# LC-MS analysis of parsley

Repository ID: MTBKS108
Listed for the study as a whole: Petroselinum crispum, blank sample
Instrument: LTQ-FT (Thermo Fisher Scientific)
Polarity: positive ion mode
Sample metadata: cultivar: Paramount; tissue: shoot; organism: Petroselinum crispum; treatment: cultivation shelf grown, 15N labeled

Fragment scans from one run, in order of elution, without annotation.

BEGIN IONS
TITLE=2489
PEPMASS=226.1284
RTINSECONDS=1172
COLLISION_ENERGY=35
163.003 7
208.756 100
209.996 3
END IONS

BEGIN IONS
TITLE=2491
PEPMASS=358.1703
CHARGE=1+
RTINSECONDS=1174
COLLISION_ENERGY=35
102.054 2
114.932 6
225.989 3
258.732 23
294.919 100
314.258 2
340.001 15
340.814 76
END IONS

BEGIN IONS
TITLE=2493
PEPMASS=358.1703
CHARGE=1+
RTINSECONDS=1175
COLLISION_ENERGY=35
144.810 3
231.265 3
235.056 4
244.014 2
256.043 5
271.832 14
279.264 4
294.224 2
297.111 11
306.965 19
325.207 29
337.204 4
341.419 20
342.263 14
342.882 100
END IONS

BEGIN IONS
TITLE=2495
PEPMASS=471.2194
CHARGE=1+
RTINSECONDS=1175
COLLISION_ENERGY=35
220.205 3
307.197 4
308.943 5
323.217 27
335.263 6
336.982 8
342.184 4
361.347 6
379.301 22
381.052 6
385.147 6
407.209 6
425.213 100
435.181 8
END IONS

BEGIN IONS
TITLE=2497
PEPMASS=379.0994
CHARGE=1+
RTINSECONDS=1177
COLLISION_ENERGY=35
140.962 19
182.146 18
231.138 25
246.943 18
249.212 13
264.839 21
272.288 16
275.119 11
288.993 53
303.096 18
314.974 34
316.799 9
318.102 14
318.914 57
332.251 20
333.165 100
334.193 27
338.047 16
361.378 34
END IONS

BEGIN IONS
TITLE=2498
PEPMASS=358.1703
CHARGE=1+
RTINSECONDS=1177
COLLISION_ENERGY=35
114.844 3
208.854 16
258.756 31
276.987 3
294.850 100
339.410 4
340.727 94
END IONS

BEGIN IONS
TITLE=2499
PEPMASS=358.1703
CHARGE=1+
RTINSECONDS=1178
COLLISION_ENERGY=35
127.057 5
144.969 4
190.229 4
198.169 6
257.905 3
260.910 6
271.187 13
272.135 16
276.776 4
289.057 9
291.886 4
294.148 14
296.132 4
297.216 8
314.373 5
318.958 4
324.284 25
324.963 93
337.250 8
342.300 26
342.958 100
END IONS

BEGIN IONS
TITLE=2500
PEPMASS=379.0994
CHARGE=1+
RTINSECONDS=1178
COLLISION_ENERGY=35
196.058 4
239.205 8
275.110 10
289.941 9
297.099 6
308.031 5
323.796 6
334.152 7
336.053 100
352.310 8
357.042 12
362.225 15
END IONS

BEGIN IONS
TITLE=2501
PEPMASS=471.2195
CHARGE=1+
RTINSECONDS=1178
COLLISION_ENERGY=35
222.800 4
233.041 4
267.184 10
277.161 9
323.060 15
337.346 3
351.430 4
357.273 6
367.014 5
376.753 3
379.137 10
423.984 5
425.145 100
427.019 3
435.130 7
453.241 20
END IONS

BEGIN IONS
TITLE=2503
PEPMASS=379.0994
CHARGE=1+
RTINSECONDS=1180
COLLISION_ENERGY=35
180.954 33
217.044 14
245.212 14
247.179 21
248.882 15
254.951 26
276.003 14
277.286 21
279.249 21
298.208 31
301.190 13
318.955 43
326.224 19
333.138 100
334.223 24
350.183 14
351.169 13
360.120 22
360.996 71
372.219 37
END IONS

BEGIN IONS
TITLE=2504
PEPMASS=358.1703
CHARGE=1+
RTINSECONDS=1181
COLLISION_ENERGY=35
114.980 2
133.085 2
150.005 4
208.902 11
258.316 10
258.943 15
276.897 2
294.894 100
339.710 9
340.743 88
END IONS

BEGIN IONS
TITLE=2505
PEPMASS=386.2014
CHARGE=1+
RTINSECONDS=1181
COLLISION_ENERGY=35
258.950 37
281.701 70
340.420 95
365.998 21
368.799 100
END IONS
